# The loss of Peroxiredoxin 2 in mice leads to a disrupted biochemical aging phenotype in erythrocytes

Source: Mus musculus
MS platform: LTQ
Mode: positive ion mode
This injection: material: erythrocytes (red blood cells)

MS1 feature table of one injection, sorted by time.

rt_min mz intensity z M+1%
5.49 697.2 2.3e4 - -
5.49 761.4 2.2e4 - -
5.49 510.5 1.7e4 - -
5.49 901.1 1.7e4 - -
5.49 652.3 1.2e4 - -
5.50 500.3 4.8e4 - -
5.50 448.1 4.0e4 - -
5.50 234.1 3.8e4 - -
5.50 852.5 2.9e4 - -
5.50 492.2 2.9e4 - -
5.50 536.0 2.7e4 - -
5.50 742.5 2.3e4 - -
5.50 704.3 2.1e4 - -
5.50 514.2 2.0e4 - -
5.50 487.4 1.9e4 - -
5.50 573.4 1.8e4 - -
5.50 656.3 1.7e4 - -
5.50 449.4 4.4e4 - -
5.50 607.0 3.3e4 - -
5.50 451.2 3.1e4 - -
5.50 648.3 3.1e4 - -
5.50 610.3 2.9e4 - -
5.50 608.0 2.3e4 - -
5.50 673.1 2.2e4 - -
5.50 692.2 2.2e4 - -
5.50 133.1 2.1e4 - -
5.50 493.2 1.8e4 - -
5.50 886.3 1.5e4 - -
5.50 374.2 1.5e4 - -
5.50 730.4 1.4e4 - -
5.51 404.2 3.9e4 - -
5.51 604.4 3.9e4 - -
5.51 306.3 2.8e4 - -
5.51 605.4 2.7e4 - -
5.51 565.5 2.5e4 - -
5.51 149.1 2.3e4 - -
5.51 606.4 2.3e4 - -
5.51 598.3 2.0e4 - -
5.51 123.1 1.5e4 - -
5.51 740.9 1.5e4 - -
5.51 211.2 1.1e4 - -
5.52 560.3 5.8e4 - -
5.52 517.5 4.2e4 - -
5.52 838.6 3.8e4 - -
5.52 722.2 3.2e4 - -
5.52 825.6 2.8e4 - -
5.52 490.3 2.8e4 - -
5.52 760.5 2.4e4 - -
5.52 462.2 2.2e4 - -
5.52 662.7 2.2e4 - -
5.52 164.2 1.9e4 - -
5.52 253.2 1.6e4 - -
5.52 840.4 1.5e4 - -
5.52 564.3 1.5e4 - -
5.52 703.5 1.3e4 - -
5.52 235.1 1.3e4 - -
5.52 238.4 1.1e4 - -
5.52 516.3 4.9e4 - -
5.52 453.3 4.2e4 - -
5.52 776.4 2.8e4 - -
5.52 402.5 2.3e4 - -
5.52 612.6 2.0e4 - -
5.52 439.3 2.0e4 - -
5.52 705.4 2.0e4 - -
5.52 317.3 1.8e4 - -
5.52 846.1 1.7e4 - -
5.52 800.3 1.7e4 - -
5.52 728.3 1.6e4 - -
5.52 540.3 1.5e4 - -
5.52 878.6 1.5e4 - -
5.52 787.6 1.3e4 - -
5.52 163.2 1.2e4 - -
5.52 642.5 1.0e4 - -
5.52 146.2 9.4e3 - -
5.53 484.2 5.5e4 - -
5.53 368.3 4.8e4 - -
5.53 842.5 3.5e4 - -
5.53 680.9 2.9e4 - -
5.53 349.3 2.8e4 - -
5.53 820.5 2.5e4 1 81
5.53 457.3 2.3e4 - -
5.53 624.2 2.1e4 - -
5.53 782.6 2.1e4 - -
5.53 572.3 2.0e4 - -
5.53 867.7 2.0e4 - -
5.53 373.3 1.8e4 - -
5.53 762.1 1.7e4 - -
5.53 861.0 1.7e4 - -
5.53 651.7 1.5e4 - -
5.53 613.3 1.5e4 - -
5.53 176.1 1.4e4 - -
5.53 190.1 1.3e4 - -
5.53 620.4 1.2e4 - -
5.53 712.4 1.1e4 - -
5.54 337.2 5.9e4 - -
5.54 778.0 4.0e4 - -
5.54 315.3 3.6e4 - -
5.54 524.4 3.6e4 - -
5.54 638.3 3.2e4 - -
5.54 311.3 2.9e4 - -
5.54 823.6 2.4e4 - -
5.54 621.3 2.4e4 - -
5.54 616.4 2.4e4 - -
5.54 798.5 2.4e4 - -
5.54 438.4 2.3e4 - -
5.54 595.3 2.1e4 - -
5.54 702.3 2.0e4 - -
5.54 911.5 2.0e4 - -
5.54 562.5 1.9e4 - -
5.54 405.7 1.7e4 - -
5.54 155.2 1.6e4 - -
5.54 191.2 1.5e4 - -
5.54 802.5 1.4e4 - -
5.54 885.6 1.3e4 - -
5.54 922.8 1.2e4 - -
5.54 630.0 1.2e4 - -
5.54 634.3 1.1e4 - -
5.54 649.4 1.0e4 - -
5.54 825.2 5.2e4 - -
5.54 752.0 5.0e4 - -
5.54 556.2 3.7e4 - -
5.54 766.3 3.5e4 - -
5.54 856.6 2.7e4 1 72
5.54 378.3 2.5e4 - -
5.54 348.3 2.3e4 - -
5.54 809.5 2.3e4 - -
5.54 844.4 2.2e4 1 79
5.54 892.3 2.1e4 - -
5.54 513.4 1.7e4 - -
5.54 661.7 1.7e4 - -
5.54 707.4 1.4e4 - -
5.54 575.4 1.4e4 - -
5.55 767.7 3.6e4 - -
5.55 468.2 3.4e4 - -
5.55 407.7 3.4e4 - -
5.55 586.2 2.9e4 - -
5.55 993.5 2.3e4 - -
5.55 534.2 2.2e4 - -
5.55 716.2 1.6e4 - -
5.56 341.3 4.1e4 - -
5.56 289.1 8.6e3 - -
5.56 674.4 6.2e3 - -
5.56 292.2 5.4e4 1 28
5.56 745.6 3.8e4 - -
5.56 665.6 3.6e4 - -
5.56 282.3 1.8e4 - -
5.56 704.5 1.1e4 - -
5.56 214.2 1.1e4 - -
5.56 959.4 8.8e3 - -
5.56 579.4 8.7e3 - -
5.57 666.3 3.2e4 - -
5.57 668.2 2.8e4 - -
5.57 558.2 2.5e4 1 40
5.57 219.3 1.6e4 - -
5.57 580.5 1.6e4 - -
5.57 846.5 1.5e4 - -
5.57 853.9 1.1e4 - -
5.57 536.3 6.5e3 - -
5.58 346.1 4.9e4 - -
5.58 506.2 1.8e4 - -
5.58 351.2 1.8e4 - -
5.58 686.2 1.3e4 - -
5.58 778.1 1.1e4 - -
5.58 678.1 1.0e4 - -
5.58 602.0 9.7e3 - -
5.58 544.4 5.2e4 - -
5.58 270.4 4.0e4 - -
5.58 679.3 1.1e4 - -
5.58 352.3 8.2e3 - -
5.58 662.4 7.5e3 - -
5.58 707.0 7.5e3 - -
5.59 694.4 5.0e4 1 45
5.59 793.9 3.5e4 - -
5.59 791.3 1.9e4 - -
5.59 160.3 1.5e4 - -
5.59 698.2 7.5e3 - -
5.59 148.2 6.3e3 - -
5.59 695.1 5.6e4 - -
5.59 556.4 2.3e4 1 34
5.59 364.2 1.2e4 - -
5.59 254.1 9.2e3 - -
5.59 779.0 7.8e3 - -
5.60 650.4 4.6e4 - -
5.60 510.2 1.7e4 - -
5.60 228.2 9.8e3 - -
5.60 115.1 8.1e3 - -
5.61 834.0 2.1e4 - -
5.61 749.5 1.9e4 - -
5.61 162.1 1.3e4 - -
5.62 745.3 2.5e4 - -
5.62 725.8 2.0e4 1 74
5.62 405.4 1.3e4 - -
5.62 748.5 1.1e4 - -
5.62 658.5 9.4e3 - -
5.62 249.1 7.8e3 - -
5.62 587.5 6.9e3 - -
5.62 404.2 2.7e4 - -
5.62 692.3 1.8e4 - -
5.62 715.1 1.4e4 - -
5.62 435.3 9.4e3 - -
